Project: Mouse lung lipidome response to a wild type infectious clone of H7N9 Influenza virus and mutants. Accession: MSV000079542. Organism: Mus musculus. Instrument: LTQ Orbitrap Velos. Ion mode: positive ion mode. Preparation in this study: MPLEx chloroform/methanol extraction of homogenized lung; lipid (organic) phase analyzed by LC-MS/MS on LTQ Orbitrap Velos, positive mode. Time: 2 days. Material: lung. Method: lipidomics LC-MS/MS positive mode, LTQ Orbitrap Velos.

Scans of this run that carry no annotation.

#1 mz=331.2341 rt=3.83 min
DOMINANT at m/z 185.0459.
MAJOR at m/z 199.1033.
MINOR at m/z 274.1429 256.1857 187.0965 288.1498 253.0119.
TRACE at m/z 185.7835 299.1464 287.1613 255.0477 286.2797 313.2561 116.0862.

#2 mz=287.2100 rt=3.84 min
DOMINANT at m/z 287.2076.
MAJOR at m/z 177.0674.
MINOR at m/z 255.1814 155.1178.
TRACE at m/z 270.1814 97.0049 116.0705 224.9654 160.9764 111.0207 172.1449.

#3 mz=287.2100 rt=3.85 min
DOMINANT at m/z 177.0477 255.1493.
MAJOR at m/z 269.2046 270.2018.
MINOR at m/z 242.2166 251.2890 231.1320 155.0506.
TRACE at m/z 178.0583 243.0896 199.1593 227.0386 155.8782 186.9710.

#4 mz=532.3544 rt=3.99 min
DOMINANT at m/z 375.1720 431.2342.
MAJOR at m/z 487.2966.
TRACE at m/z 319.1118 465.8147 98.0159 176.1067 487.8542 364.1151 519.9031.

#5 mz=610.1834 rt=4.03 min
DOMINANT at m/z 285.0095 356.0701 286.0096 355.0692 149.0447 221.0840.
MAJOR at m/z 299.0616 401.9839 281.0510 300.0622 222.0851 239.0950 282.0513.
MINOR at m/z 266.9979.

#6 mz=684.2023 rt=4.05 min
DOMINANT at m/z 359.0282 341.0176 355.0690.
MAJOR at m/z 221.0840 429.0877 149.0447 225.0426 285.0093.
MINOR at m/z 299.0616 239.0950 400.9831 281.0509 167.0546.
TRACE at m/z 223.0634.

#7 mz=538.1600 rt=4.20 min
DOMINANT at m/z 149.0448 301.0588 299.0616 417.0343 281.0511 283.0482.
MAJOR at m/z 300.0617 282.0510 151.0417 346.9739 361.0255 167.0552.
MINOR at m/z 221.0835 223.0645.

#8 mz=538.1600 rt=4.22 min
DOMINANT at m/z 521.1519.
MAJOR at m/z 505.1749.
MINOR at m/z 283.0771 520.2621 281.1050 282.0761.
TRACE at m/z 493.3777 506.3584 522.3063 475.4289 300.9918 417.3686 503.4152.

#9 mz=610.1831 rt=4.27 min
DOMINANT at m/z 355.0697.
MAJOR at m/z 285.0096 221.0842 299.0618.
MINOR at m/z 149.0447 281.0512 239.0946 400.9847 415.0363 266.9984 344.9754 418.9952.
TRACE at m/z 425.3269 167.0556.

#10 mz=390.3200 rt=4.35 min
DOMINANT at m/z 227.0992.
MAJOR at m/z 372.2701 155.0928 327.1438 345.1498.
MINOR at m/z 373.1984 295.3427 358.2707 309.2431 330.1660 151.1458.
TRACE at m/z 277.0343 137.0911 177.0620.

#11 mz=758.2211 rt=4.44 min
DOMINANT at m/z 299.0616 281.0511 359.0282 149.0447 341.0181 415.0361.
MAJOR at m/z 355.0695 221.0839 225.0428 239.0952 344.9756 184.0731.
MINOR at m/z 167.0555 429.0900.

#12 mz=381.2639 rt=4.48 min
DOMINANT at m/z 337.1518 103.0712.
MAJOR at m/z 175.1132 364.2282 365.2282 319.1797.
MINOR at m/z 320.8261 309.2836 347.1878 217.1671 269.1286 193.1365 287.1855 350.4038.

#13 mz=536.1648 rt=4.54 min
DOMINANT at m/z 299.0616 281.0511 149.0448.
MAJOR at m/z 415.0363 344.9759.
MINOR at m/z 359.0278 167.0553 221.0840 223.0634 341.0173 326.9655 239.0944.
TRACE at m/z 147.0653 225.0428.

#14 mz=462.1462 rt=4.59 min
DOMINANT at m/z 445.0641.
MINOR at m/z 444.2253 399.1688 417.2613.
TRACE at m/z 430.1627 386.4511 363.1780 366.9989 388.7771 433.2883 381.2781 429.1669 416.2715 141.0333.

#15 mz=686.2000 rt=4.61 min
DOMINANT at m/z 431.0884.
MAJOR at m/z 429.1541 430.1435.
MINOR at m/z 355.1001 357.2039 371.1932 343.0638 341.1033 653.2087.
TRACE at m/z 356.0898 668.4919 605.5538 641.5095 221.0504.

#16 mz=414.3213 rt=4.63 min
DOMINANT at m/z 396.2420 351.1732.
MAJOR at m/z 333.2395 369.2824.
MINOR at m/z 155.1247 301.2959 319.2604 315.2314 251.2304 397.2549 219.1877 201.1019 327.0318.
TRACE at m/z 179.1611.

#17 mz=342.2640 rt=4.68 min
DOMINANT at m/z 297.2137.
MAJOR at m/z 324.1682.
MINOR at m/z 325.2289 279.2096 269.2801 282.1829 261.1526 265.1668 310.1692.
TRACE at m/z 315.1706 296.3456 284.1461 306.1725 212.9447.

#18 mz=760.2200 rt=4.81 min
DOMINANT at m/z 280.9367 505.1623 503.1423 504.0435.
MAJOR at m/z 283.0124 431.0939 575.6427 429.0736 282.0368 430.0790 742.4209 355.0391.
MINOR at m/z 445.1650 342.0932.

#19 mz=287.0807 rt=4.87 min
DOMINANT at m/z 177.0346.
MAJOR at m/z 269.2084.
MINOR at m/z 270.2549 242.0528 225.0980.
TRACE at m/z 227.0228 228.1376 117.0737 231.2253 144.8747 203.2536 249.1153 125.1245 212.2384.

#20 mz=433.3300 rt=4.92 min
DOMINANT at m/z 98.9842.
MAJOR at m/z 210.9499 208.9529.
MINOR at m/z 149.0234.
TRACE at m/z 320.9185 322.9163 142.1291 100.0676 203.7776 255.2135 265.8395 241.0654 319.2500.

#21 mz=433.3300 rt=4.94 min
DOMINANT at m/z 322.8523 320.8813.
MAJOR at m/z 415.2587 289.1260 275.1257 370.2521 416.2808 293.1960 210.9404 388.3513.
MINOR at m/z 318.9774 127.1506 321.6987 208.9807.

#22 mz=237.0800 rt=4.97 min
DOMINANT at m/z 116.9680 195.0357.
MINOR at m/z 134.9785 181.0857.
TRACE at m/z 152.9889 219.2100 115.9644 219.1715 177.1277 109.1010 218.1546 205.0858 135.1159 149.1327.

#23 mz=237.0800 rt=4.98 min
DOMINANT at m/z 195.0633 219.2595.
MINOR at m/z 201.1310 195.8558 181.0976.
TRACE at m/z 116.9849 209.2053 220.2251 205.2004 105.0028 139.1253 125.1088 163.2038 149.1923.

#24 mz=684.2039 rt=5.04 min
DOMINANT at m/z 359.0283 341.0176 355.0694.
MAJOR at m/z 221.0842 429.0878 149.0446 225.0428 285.0094 239.0941.
MINOR at m/z 400.9830 299.0613 281.0508 475.0013 167.0556.

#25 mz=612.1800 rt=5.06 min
DOMINANT at m/z 357.0675 355.0696.
MAJOR at m/z 356.0701 221.0840 285.0091 287.0059 149.0449.
MINOR at m/z 239.0939 299.0607 223.0811 301.0579 402.9809 222.0848 417.0334.

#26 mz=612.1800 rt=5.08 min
DOMINANT at m/z 357.0707 355.1280.
MAJOR at m/z 356.0950.
MINOR at m/z 579.2744 373.2780 595.2974 567.4166 594.5653 371.1166.
TRACE at m/z 427.3432 281.0871 283.0536 282.1204 549.2690.

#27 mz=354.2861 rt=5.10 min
DOMINANT at m/z 103.0657 175.0396.
MAJOR at m/z 337.2244.
MINOR at m/z 309.2043 336.2838 267.0143.
TRACE at m/z 318.3080 322.2897 296.1201 295.2856 299.2245 313.9971 291.2726 196.1088.

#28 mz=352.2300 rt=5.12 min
DOMINANT at m/z 307.0633.
MINOR at m/z 334.2290 289.0464.
TRACE at m/z 335.2486 113.1236 99.0376 111.1156 131.0419 123.0578 316.1605 101.1200 255.2031 97.0523 278.0799.

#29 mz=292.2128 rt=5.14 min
DOMINANT at m/z 247.1089.
MINOR at m/z 274.2034 275.1310.
TRACE at m/z 248.0811 112.9956 124.0430 256.2627 232.1909 261.0098 229.1723 222.2084 250.1887 251.8929 260.1392.

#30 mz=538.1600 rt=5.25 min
DOMINANT at m/z 149.0447 301.0586 299.0616 283.0481 281.0506.
MAJOR at m/z 346.9743 300.0620 417.0348 151.0414 282.0516 167.0551.
MINOR at m/z 344.9747 361.0270 345.9774.

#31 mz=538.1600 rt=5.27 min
DOMINANT at m/z 521.1249.
MAJOR at m/z 505.1223.
MINOR at m/z 283.0442 281.0465.
TRACE at m/z 282.0512 522.1360 519.7668 493.2713 506.1141 347.2166 526.9040 475.3967 507.1413.

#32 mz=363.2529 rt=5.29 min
DOMINANT at m/z 247.0361.
MAJOR at m/z 99.1203 345.1491 265.1239.
MINOR at m/z 149.0045 346.1233 317.1735 233.1921.
TRACE at m/z 293.2835 306.9273 219.1310 331.1690 318.1932 300.1103.

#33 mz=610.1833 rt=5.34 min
DOMINANT at m/z 355.0697.
MAJOR at m/z 285.0095 221.0840 299.0615.
MINOR at m/z 149.0448 281.0510 239.0947 400.9839 415.0367 425.3264 418.9943 266.9987.
TRACE at m/z 344.9761 167.0556.

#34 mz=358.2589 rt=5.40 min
DOMINANT at m/z 313.1381 295.2091.
MAJOR at m/z 299.1580 155.1544 341.1613 340.2534 85.0067 281.2078.
MINOR at m/z 246.1269 137.0556 245.0804 161.1185 144.9854 288.1393.

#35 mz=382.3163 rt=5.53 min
DOMINANT at m/z 250.1120.
MINOR at m/z 182.0494 103.0754 194.0492.
TRACE at m/z 161.1324 243.0810.

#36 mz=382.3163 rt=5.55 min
DOMINANT at m/z 103.0071 175.0334 337.2122.
MAJOR at m/z 250.0468 364.2880.
MINOR at m/z 365.2079 319.2462 251.0273.
TRACE at m/z 309.1107 350.3136 337.9068 248.0830 168.1809 181.1205.

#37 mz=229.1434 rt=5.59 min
DOMINANT at m/z 211.0617 212.1893.
MAJOR at m/z 194.1923.
MINOR at m/z 158.9523 201.2067 117.0780 157.0684 197.1107 184.0969 187.1190 173.0294 187.9634 153.1778 137.0848.

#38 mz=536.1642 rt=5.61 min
DOMINANT at m/z 299.0617 281.0510 149.0448.
MAJOR at m/z 415.0364 344.9760.
MINOR at m/z 359.0284 221.0839 167.0553 341.0179 223.0632 326.9656 239.0950.
TRACE at m/z 225.0425 147.0655.

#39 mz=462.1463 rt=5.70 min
DOMINANT at m/z 445.0961.
MINOR at m/z 399.2772 444.2966 417.3328 445.7587.
TRACE at m/z 381.2968 388.3707 365.1468 213.1227 273.1230 155.1195 243.1544 443.5145 385.2382.

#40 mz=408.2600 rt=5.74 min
DOMINANT at m/z 363.2697 390.2560.
MAJOR at m/z 345.0910 391.1649.
MINOR at m/z 327.1649 202.1501 97.1166 113.0741 278.1232 123.1072 111.1404 99.0581 235.1457 373.2260.

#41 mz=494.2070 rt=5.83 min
DOMINANT at m/z 449.2682.
MAJOR at m/z 431.2471 476.4704.
MINOR at m/z 373.0723 450.1367 447.9933 413.3168 364.3524 477.2148 131.0609.
TRACE at m/z 485.6510 184.2106 255.2760 381.3116.

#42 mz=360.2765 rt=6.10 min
DOMINANT at m/z 301.1340 315.1509.
MAJOR at m/z 283.1359 84.9704 144.9652 297.1873.
MINOR at m/z 181.0412 343.2554 199.1787 342.1368 302.2402 163.1403 300.0726.
TRACE at m/z 191.1486.

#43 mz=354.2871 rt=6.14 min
DOMINANT at m/z 103.0455 175.0577.
MAJOR at m/z 337.2834.
MINOR at m/z 336.2401 309.2324.
TRACE at m/z 318.2398 291.1976 335.1791 296.2485 255.1154 192.1188 294.1355.

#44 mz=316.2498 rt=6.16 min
DOMINANT at m/z 257.1408 271.1673 299.1886.
MAJOR at m/z 261.0900 253.1897 298.2025.
MINOR at m/z 85.0660 258.0788 155.0748 284.2313 258.9707.
TRACE at m/z 200.1536 243.1658 274.2463.

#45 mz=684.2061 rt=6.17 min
DOMINANT at m/z 359.0285 341.0180.
MAJOR at m/z 149.0448 225.0428 221.0842 285.0097 355.0696 299.0618.
MINOR at m/z 239.0949 281.0508 400.9845 167.0553 418.9955 266.9984.

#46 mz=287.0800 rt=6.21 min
DOMINANT at m/z 176.9533.
MAJOR at m/z 269.3062.
MINOR at m/z 241.0443 231.1115 242.1633 186.9721 270.2001 226.8123 255.0800 245.1263 159.0772.
TRACE at m/z 228.8217 173.2058 246.0701.

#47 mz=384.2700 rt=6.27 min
DOMINANT at m/z 339.1762 366.2461 163.1080.
MAJOR at m/z 103.1009 321.2622 175.0628 337.1970 307.1860 187.1432 325.1702 85.0981 205.1223 367.1948 181.1561.

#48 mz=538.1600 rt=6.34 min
DOMINANT at m/z 149.0447 301.0585 299.0614 417.0345 283.0483 281.0509.
MAJOR at m/z 300.0616 282.0512 346.9740 151.0415 361.0265.
MINOR at m/z 167.0551 416.0348 223.0644.

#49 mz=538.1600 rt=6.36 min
DOMINANT at m/z 521.1641.
MAJOR at m/z 505.1103.
MINOR at m/z 520.5046 283.0849 280.9977 282.0543.
TRACE at m/z 519.6935 493.3965 465.4228 522.0883 475.3250 506.2778 278.2183 297.1547.

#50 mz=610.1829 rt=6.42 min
DOMINANT at m/z 355.0695.
MAJOR at m/z 285.0096 221.0840.
MINOR at m/z 299.0616 149.0448 281.0511 239.0946 400.9843 415.0365 418.9957 425.3252.
TRACE at m/z 344.9759 266.9988 167.0554.

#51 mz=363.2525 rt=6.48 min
DOMINANT at m/z 247.0338.
MAJOR at m/z 99.1105 345.1872 148.8833.
MINOR at m/z 265.1386 318.2681 233.2112 346.0647 302.9441.
TRACE at m/z 300.2929 327.2453 304.8853 244.8635 290.0008.

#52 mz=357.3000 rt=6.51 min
DOMINANT at m/z 245.2047 115.0245.
MAJOR at m/z 339.3949 312.1986 132.9851.
MINOR at m/z 340.3049 113.1096 297.2051 315.8207 227.1177 301.3279 313.1821 300.1284 244.1133.

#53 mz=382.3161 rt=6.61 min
DOMINANT at m/z 103.0459 175.1108.
MAJOR at m/z 337.3095 364.1986 365.3081.
MINOR at m/z 319.2523 382.3130 301.3222 323.3803.
TRACE at m/z 244.1920 338.9680 316.1341 220.1924 309.1159.

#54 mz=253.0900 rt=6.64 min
DOMINANT at m/z 235.1381.
MAJOR at m/z 217.1597 195.0735.
MINOR at m/z 211.0916 169.0369 197.1410 193.1917 207.1750 176.9338 109.1411 225.1845.
TRACE at m/z 208.1833 179.1146 111.1089.

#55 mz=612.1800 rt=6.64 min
DOMINANT at m/z 357.0675 355.0696.
MAJOR at m/z 356.0703 221.0840 285.0098 149.0449 287.0063.
MINOR at m/z 281.0510 299.0616 283.0498 402.9850 239.0946 301.0590 286.0096.

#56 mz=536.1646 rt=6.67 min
DOMINANT at m/z 299.0619 281.0513 149.0449.
MAJOR at m/z 415.0368 344.9765.
MINOR at m/z 359.0287 221.0842 167.0554 341.0183 223.0637 326.9657 239.0944 147.0657.
TRACE at m/z 225.0429.

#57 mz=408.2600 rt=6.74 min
DOMINANT at m/z 363.1816 390.1611 345.1962.
MINOR at m/z 391.0682 258.9940 348.1915 99.0543 97.1224 278.2761 123.0521 157.0726 112.9889 111.0496 373.2966.

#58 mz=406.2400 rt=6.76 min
DOMINANT at m/z 388.2699 343.2350 276.1043 361.2327.
MAJOR at m/z 389.1204.
MINOR at m/z 325.0264 359.9502 391.2359 183.0531 301.0690 123.0603 156.9763 346.2087 100.1202.

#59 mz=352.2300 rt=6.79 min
DOMINANT at m/z 289.1118 334.2114 307.0645 335.2608.
MINOR at m/z 97.0768 112.9857 288.3434 101.1031 255.2793 122.9502 131.0374 278.9639 99.0263 278.1726.

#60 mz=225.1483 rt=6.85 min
DOMINANT at m/z 207.1464.
MAJOR at m/z 189.2265.
MINOR at m/z 165.1552 179.1543 123.1329 193.1772 151.1172 197.2225 139.1628.
TRACE at m/z 153.0326 161.1951 95.0761 208.0825 113.0471.

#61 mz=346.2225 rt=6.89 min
DOMINANT at m/z 301.1582 113.0425.
MAJOR at m/z 283.1499 328.2210.
MINOR at m/z 329.1619 183.1557 300.0897 314.1776 288.0951.
TRACE at m/z 304.9409 304.2487 272.3115 265.2238 226.2054.

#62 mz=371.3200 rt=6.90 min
DOMINANT at m/z 195.0358.
MINOR at m/z 116.9679 111.0441 329.0071 129.0545 310.9968 268.9497.
TRACE at m/z 101.0597 353.0450 118.9833 196.0392 159.0149 355.0689 269.1295.

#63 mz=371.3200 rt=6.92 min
DOMINANT at m/z 259.1548.
MAJOR at m/z 355.0347 329.0045 241.2115 147.0154 128.9977.
MINOR at m/z 353.1151 326.1118 194.9949 327.1714.
TRACE at m/z 354.2202 111.0434 295.0394 355.8189.

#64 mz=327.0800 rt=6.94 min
DOMINANT at m/z 327.0780 98.9842.
MINOR at m/z 174.9919.
TRACE at m/z 233.0362 153.0698 251.0465 250.9983 229.1001 228.0931.

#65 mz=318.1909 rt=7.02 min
DOMINANT at m/z 301.1592.
MAJOR at m/z 300.2238 273.2599.
MINOR at m/z 258.1165 255.1596.
TRACE at m/z 283.1858 259.8801 262.0136 97.1347 275.0787 115.0382 261.1029 209.1175 286.1855.

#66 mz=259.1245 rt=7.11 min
DOMINANT at m/z 217.9261 227.2115 185.0845 241.1991 203.0339 231.2745.
MAJOR at m/z 199.0828 215.1467 175.1581 214.2079 216.0011.
MINOR at m/z 213.0603 147.1141 173.2096.

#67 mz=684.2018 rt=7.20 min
DOMINANT at m/z 359.0286 341.0180 355.0694.
MAJOR at m/z 221.0842 429.0880 225.0426 149.0450 285.0098.
MINOR at m/z 239.0947 281.0512 299.0615 400.9847.
TRACE at m/z 475.0017 167.0543.

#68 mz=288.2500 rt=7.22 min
DOMINANT at m/z 106.0863.
MAJOR at m/z 227.2005 288.2531.
MINOR at m/z 178.0706 177.0677.
TRACE at m/z 270.2430.

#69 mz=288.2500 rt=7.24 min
DOMINANT at m/z 106.0770.
MAJOR at m/z 227.0886.
MINOR at m/z 270.1874 271.1932 88.0730 243.1413.
TRACE at m/z 178.0717 228.0258 253.2407 225.1032 137.0808 246.9719 177.0264 203.0866.

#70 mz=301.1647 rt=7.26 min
DOMINANT at m/z 283.1909 240.2438.
MAJOR at m/z 256.2499 241.1235 265.2594.
MINOR at m/z 284.1995 260.0109 259.1554 255.2752 256.9873 269.2516 265.9585 173.0335 211.2353.

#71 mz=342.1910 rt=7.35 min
DOMINANT at m/z 297.2925.
MAJOR at m/z 283.2341 324.2858.
MINOR at m/z 325.3599 279.3093 297.9989.
TRACE at m/z 85.1158 307.3010 209.1195 265.8194 279.9716 284.2173 212.1841 201.1485.

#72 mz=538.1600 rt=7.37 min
DOMINANT at m/z 149.0448 301.0589 299.0616 283.0482 281.0510.
MAJOR at m/z 346.9748 417.0344 300.0619 151.0415 282.0518.
MINOR at m/z 167.0555 361.0255 344.9739 221.0829.

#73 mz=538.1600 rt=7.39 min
DOMINANT at m/z 521.1507.
MAJOR at m/z 505.0825.
MINOR at m/z 282.9854 281.0742 520.1537 493.2481.
TRACE at m/z 282.0298 475.3297 465.2951 522.1329 417.2493.

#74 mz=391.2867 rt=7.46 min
DOMINANT at m/z 279.1490 148.9624.
MAJOR at m/z 113.0958 261.0587 166.9949.
MINOR at m/z 373.3401.
TRACE at m/z 149.8649 346.2484 374.3208 278.2430 251.1584 328.2872 113.9852.

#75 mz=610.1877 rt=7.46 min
DOMINANT at m/z 355.0696.
MAJOR at m/z 285.0096 221.0840.
MINOR at m/z 299.0617 149.0448 281.0511 239.0946 400.9838 415.0367 418.9952 425.3261.
TRACE at m/z 266.9991 344.9757 167.0554.

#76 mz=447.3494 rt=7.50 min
DOMINANT at m/z 289.0803 141.0323.
MAJOR at m/z 431.0674 307.1833.
MINOR at m/z 429.2096 402.2425 99.0755 384.2741 273.2972 430.2881.
TRACE at m/z 149.0782 411.0172 366.3310 371.0667.

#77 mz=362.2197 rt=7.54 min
DOMINANT at m/z 247.1195 345.2067 99.1103.
MAJOR at m/z 265.1035 149.0075.
MINOR at m/z 346.1871 318.2128 305.2217 303.1134 303.9976.
TRACE at m/z 305.9881 307.1551 319.2069 300.1549.

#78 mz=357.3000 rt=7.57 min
DOMINANT at m/z 245.1018.
MAJOR at m/z 339.1750 115.0370 132.9798.
MINOR at m/z 340.2796 227.0913 113.1409 312.2796 245.9987 297.1208 321.2130 257.1086 310.0449 313.0770.

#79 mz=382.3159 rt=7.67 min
DOMINANT at m/z 103.0504 175.0157.
MAJOR at m/z 337.1817 364.1444.
MINOR at m/z 365.3072 319.1768 301.2840 347.2672 322.2579 346.2800 294.2659.
TRACE at m/z 284.3421 276.9629 264.0704.

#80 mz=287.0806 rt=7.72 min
DOMINANT at m/z 177.0185.
MAJOR at m/z 269.1376.
MINOR at m/z 245.1992 167.1222 242.0385 227.1855 171.0975 246.0018 270.2889 205.0380.
TRACE at m/z 223.1046 241.1919 201.0543 224.9399.

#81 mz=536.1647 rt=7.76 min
DOMINANT at m/z 299.0617 281.0511 149.0448.
MAJOR at m/z 415.0365 344.9761.
MINOR at m/z 359.0284 221.0843 167.0553 341.0176 223.0633 326.9661 239.0944.
TRACE at m/z 184.0733 147.0656.

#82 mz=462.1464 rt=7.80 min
DOMINANT at m/z 445.1589.
MINOR at m/z 417.2482 444.4821 399.2724.
TRACE at m/z 443.7043 381.2207 402.1875 404.1580 341.1400 365.2795 290.1884 430.2689 343.3138 123.0528.

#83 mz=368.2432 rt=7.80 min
DOMINANT at m/z 349.3219 350.3250.
MAJOR at m/z 183.1846.
MINOR at m/z 175.9125 209.8689 327.0793 174.9216 90.0971.

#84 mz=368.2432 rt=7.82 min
DOMINANT at m/z 350.3157 323.2430.
MAJOR at m/z 351.2635 327.1234 349.4275.
MINOR at m/z 305.2969 294.3521 309.1064 308.0588 123.1503 231.1315 252.2584 324.8730 99.1314.

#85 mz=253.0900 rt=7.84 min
DOMINANT at m/z 235.1463.
MAJOR at m/z 211.0536 217.1380 195.0184.
MINOR at m/z 192.9747 207.1586 97.1286 197.0701 236.0929 225.1539 151.0518.
TRACE at m/z 147.1641 137.1119 169.0118.

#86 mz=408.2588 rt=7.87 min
DOMINANT at m/z 363.2675 390.1865.
MAJOR at m/z 345.2065 278.1949 391.1558.
MINOR at m/z 334.2469 99.0905 113.0735 377.0979 111.1161 349.2013 287.2380 295.2300 97.1120.

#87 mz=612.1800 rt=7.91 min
DOMINANT at m/z 357.0670 355.0695.
MAJOR at m/z 356.0702 221.0841 285.0093 149.0445 287.0060.
MINOR at m/z 299.0615 239.0954 402.9799 417.0338 281.0522 301.0583 223.0808.

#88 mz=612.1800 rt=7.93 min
DOMINANT at m/z 357.0318 355.0111.
MAJOR at m/z 356.0276 567.2018.
MINOR at m/z 579.0991 556.1188 595.1820 549.2701 373.1017 283.0083 222.0053 593.7462 281.0206 221.0106.

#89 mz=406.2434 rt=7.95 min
DOMINANT at m/z 343.2862 276.2048 361.1817 388.3080.
MAJOR at m/z 389.3119 123.1453 325.1718 167.1606 100.0804 259.1599 332.3167.
MINOR at m/z 109.1120 348.4308 139.0899.

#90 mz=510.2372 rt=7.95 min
DOMINANT at m/z 433.1533 387.1930 465.1796 331.1303.
MAJOR at m/z 377.0909 409.1173.
MINOR at m/z 184.0729 369.1821.
TRACE at m/z 104.1069 321.0283 313.1209 447.1699 353.0528 283.1085.

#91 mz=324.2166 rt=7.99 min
DOMINANT at m/z 279.1540.
MAJOR at m/z 306.2268.
MINOR at m/z 307.1441.
TRACE at m/z 296.3049 267.2740 251.1873 234.2846 150.0564 206.2274 292.1927 180.2086 253.8141 247.2192 315.2764.
